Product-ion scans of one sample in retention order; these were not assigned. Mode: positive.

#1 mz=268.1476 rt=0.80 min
> 50 %: [95.996,149.064,164.999,189.122,191.107,249.147]
20–50 %: [73.072,91.057,98.970,101.062,117.089,121.064,121.099,139.114,153.087,168.099,172.916,173.102,175.046,188.057,196.132,209.086,232.995,233.049,241.021,257.084,260.083,266.134]

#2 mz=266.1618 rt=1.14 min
> 50 %: [106.976,135.074,137.048,137.064,138.063,147.048,151.147,154.072,154.977,164.195,165.053,177.080,179.022,179.041,183.046,184.081,199.014,209.124,211.060,211.876,215.028,219.088,229.117,245.017,249.151,250.136,250.158,253.041]

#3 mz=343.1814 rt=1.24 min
> 50 %: [183.100]
20–50 %: [105.032,163.075]
5–20 %: [124.053,140.143,154.856,156.946,157.088,162.029,169.018,169.078,171.007,174.060,181.012,181.087,182.079,184.102,185.007,187.001,193.122,199.093,225.074,227.098,233.075,242.992,288.171,341.082,341.150]

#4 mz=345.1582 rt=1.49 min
> 50 %: [183.099]
20–50 %: [163.075,199.097]
5–20 %: [105.037,106.036,153.047,157.077,163.048,163.118,165.073,169.048,169.089,177.054,185.087,186.026,187.031,194.044,203.025,213.111,225.062,245.092,283.063,286.096,292.192,301.062,311.102,323.067,327.105]

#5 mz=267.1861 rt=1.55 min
> 50 %: [249.146]
20–50 %: [93.959,109.038,119.005,138.940,155.064,157.083,159.083,163.109,171.054,173.884,179.097,183.103,186.091,189.054,198.974,200.109,201.022,205.122,207.138,229.038,232.079,233.083,246.129,247.160,250.155,265.016,265.137]

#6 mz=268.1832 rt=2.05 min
> 50 %: [113.964,117.097,119.092,122.068,127.032,147.087,149.139,151.022,161.096,161.129,165.057,167.108,177.085,186.023,189.016,192.187,205.075,211.089,219.235,221.081,223.080,227.878,245.055,249.143,250.153,259.135,263.707,264.078]

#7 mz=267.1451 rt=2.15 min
> 50 %: [151.014,163.046,165.091,169.003,203.099,220.193,239.139,249.144,265.138]
20–50 %: [123.081,143.096,147.113,148.087,163.071,175.082,185.013,195.101,196.068,196.907,197.050,208.063,209.080,224.096,226.125,227.035,233.161,249.171,265.105]

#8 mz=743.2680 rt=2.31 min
> 50 %: [383.091]
20–50 %: [384.104]
5–20 %: [62.069,163.035,185.040,185.078,207.063,218.077,221.035,221.056,227.137,233.089,234.070,242.041,245.036,256.994,266.994,339.076,369.105,385.074,386.146,387.166,436.025,445.174,501.171,534.029,577.048,658.991]

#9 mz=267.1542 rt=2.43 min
> 50 %: [267.157]
20–50 %: [105.069,107.021,121.892,137.055,211.014,217.085,224.128,265.139]
5–20 %: [105.030,119.085,135.044,144.118,147.083,148.079,157.073,173.023,177.014,185.159,205.051,206.123,209.063,209.992,227.104,233.125,237.052,249.137,265.108]

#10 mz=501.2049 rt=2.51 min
> 50 %: [206.062,267.147,293.094,299.146]
20–50 %: [119.046,137.992,139.036,147.050,149.136,177.016,183.068,207.046,215.025,225.098,250.123,251.130,257.020,262.124,265.139,281.131,283.139,285.171,301.104,307.110,317.086,319.055,397.732,471.248]

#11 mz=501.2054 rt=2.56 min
> 50 %: [185.077,283.153]
20–50 %: [107.969,109.025,116.895,119.083,121.044,123.050,137.056,138.058,139.032,150.060,174.070,179.059,182.979,193.031,193.050,229.071,231.101,241.148,258.147,260.086,289.049,295.122,309.032,317.083,358.086,471.109]

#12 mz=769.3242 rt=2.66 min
> 50 %: [139.039,291.086]
20–50 %: [123.044,147.042,165.053,185.082,207.067]
5–20 %: [111.047,119.049,140.043,141.047,153.055,154.060,161.061,163.041,166.056,169.049,181.047,197.083,209.079,249.076,251.104,292.088,293.094,315.087,501.147,502.173,517.125]

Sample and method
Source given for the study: LapTop
Mass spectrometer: maXis
Study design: 47 runs from 96-well plate positions, measured on a maXis instrument.
Title: LapTop v2
Repository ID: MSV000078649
